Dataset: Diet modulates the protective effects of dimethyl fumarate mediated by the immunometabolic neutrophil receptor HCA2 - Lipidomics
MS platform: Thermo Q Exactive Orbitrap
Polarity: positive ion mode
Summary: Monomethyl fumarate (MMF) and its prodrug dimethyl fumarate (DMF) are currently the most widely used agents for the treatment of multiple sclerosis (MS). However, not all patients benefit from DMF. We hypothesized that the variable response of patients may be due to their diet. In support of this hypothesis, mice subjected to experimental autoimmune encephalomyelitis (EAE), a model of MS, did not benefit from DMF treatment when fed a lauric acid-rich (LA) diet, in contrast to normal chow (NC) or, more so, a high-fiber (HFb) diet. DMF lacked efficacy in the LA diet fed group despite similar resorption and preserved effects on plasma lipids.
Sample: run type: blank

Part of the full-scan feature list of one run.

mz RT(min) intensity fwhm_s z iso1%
783.570 8.93 1.4e5 12 - -
1237.279 8.93 1.4e5 7 - -
1202.281 8.93 1.3e5 9 2 196
811.613 8.93 1.3e5 6 - -
878.478 8.93 1.2e5 16 - -
1050.441 8.93 1.1e5 10 - -
1744.987 8.93 1.0e5 9 - -
900.459 8.93 1.0e5 12 - -
787.614 8.93 1.0e5 6 - -
989.475 8.93 9.7e4 7 - -
1754.015 8.95 2.3e5 10 1 113
1048.441 8.95 2.2e5 16 - -
1544.039 8.95 1.8e5 7 1 82
569.379 8.95 1.6e5 14 - -
1676.000 8.95 1.6e5 11 1 111
929.457 8.95 1.6e5 16 - -
1270.768 8.95 1.5e5 7 - -
921.488 8.95 1.3e5 9 - -
1579.532 8.95 1.3e5 7 - -
545.454 8.95 1.0e5 7 - -
984.466 8.98 1.4e5 11 - -
1116.428 8.98 1.3e5 16 1 58
1184.418 8.98 9.8e4 11 - -
902.437 8.98 9.6e4 15 - -
2242.681 9.01 2.4e5 10 - -
872.501 9.01 2.4e5 16 - -
1072.486 9.01 2.1e5 18 1 82
1194.446 9.01 1.4e5 15 - -
1141.477 9.01 1.3e5 10 - -
940.490 9.01 1.0e5 18 - -
1075.457 9.01 9.1e4 19 - -
299.256 9.01 6.1e4 12 - -
570.582 9.05 2.3e5 17 - -
568.532 9.05 2.1e5 16 - -
782.566 9.05 2.1e5 15 - -
574.557 9.05 1.6e5 17 - -
774.249 9.05 1.2e5 8 - -
406.328 9.05 1.1e5 29 - -
371.239 9.05 1.1e5 23 - -
1262.433 9.05 9.5e4 12 - -
954.560 9.05 5.5e4 10 - -
457.413 9.08 1.0e5 7 - -
776.248 9.08 8.7e4 8 - -
566.889 9.08 7.4e4 27 - -
804.829 9.11 1.5e5 5 - -
573.589 9.11 1.1e5 5 - -
697.550 9.11 8.2e4 7 - -
339.154 9.11 6.4e4 29 - -
648.892 9.11 5.4e4 28 - -
488.873 9.11 4.4e4 22 - -
391.283 9.11 4.1e4 5 - -
1204.186 9.13 1.5e5 9 - -
651.567 9.13 1.3e5 8 - -
595.572 9.13 1.2e5 7 - -
556.860 9.13 5.3e4 24 - -
257.303 9.13 4.6e4 22 - -
716.880 9.13 4.6e4 22 - -
852.854 9.13 4.2e4 11 - -
434.901 9.13 3.1e4 21 - -
444.930 9.15 6.9e4 28 - -
1033.581 9.15 5.1e4 5 - -
692.836 9.15 4.5e4 19 - -
515.892 9.15 2.1e4 19 - -
576.462 9.17 1.1e5 9 - -
316.188 9.22 1.9e5 22 - -
583.433 9.22 8.6e4 11 1 34
509.505 9.22 3.7e4 7 - -
540.891 9.22 3.2e4 18 - -
780.553 9.22 3.0e4 13 - -
601.445 9.22 2.2e4 11 - -
413.265 9.24 1.3e5 40 - -
475.130 9.24 3.1e4 19 - -
531.487 9.24 2.6e4 8 - -
394.301 9.24 2.4e4 19 - -
441.298 9.24 2.2e4 19 - -
871.861 9.26 3.0e4 9 1 56
584.564 9.29 2.8e4 17 1 43
638.611 9.31 8.0e4 10 1 38
634.564 9.31 3.5e4 10 1 39
784.587 9.34 3.3e4 13 1 47
903.539 10.20 1.2e5 5 - -
520.435 10.22 1.9e5 10 - -
857.597 10.22 1.6e5 8 - -
1569.114 10.24 1.4e5 7 - -
716.520 10.24 6.0e4 11 - -
981.562 10.24 5.5e4 9 - -
642.529 10.24 5.5e4 6 - -
339.344 10.24 3.6e4 12 - -
561.449 10.26 2.0e5 9 1 32
966.848 10.26 1.1e5 9 - -
750.644 10.26 9.7e4 7 - -
302.936 10.26 5.8e4 5 - -
493.478 10.26 5.6e4 11 - -
1184.520 10.26 5.4e4 6 - -
391.283 10.26 4.3e4 9 - -
537.165 10.29 2.6e4 21 - -
572.488 10.32 2.1e5 12 1 37
602.414 10.32 1.2e5 9 1 45
490.289 10.32 6.0e4 9 - -
589.443 10.32 5.1e4 11 - -
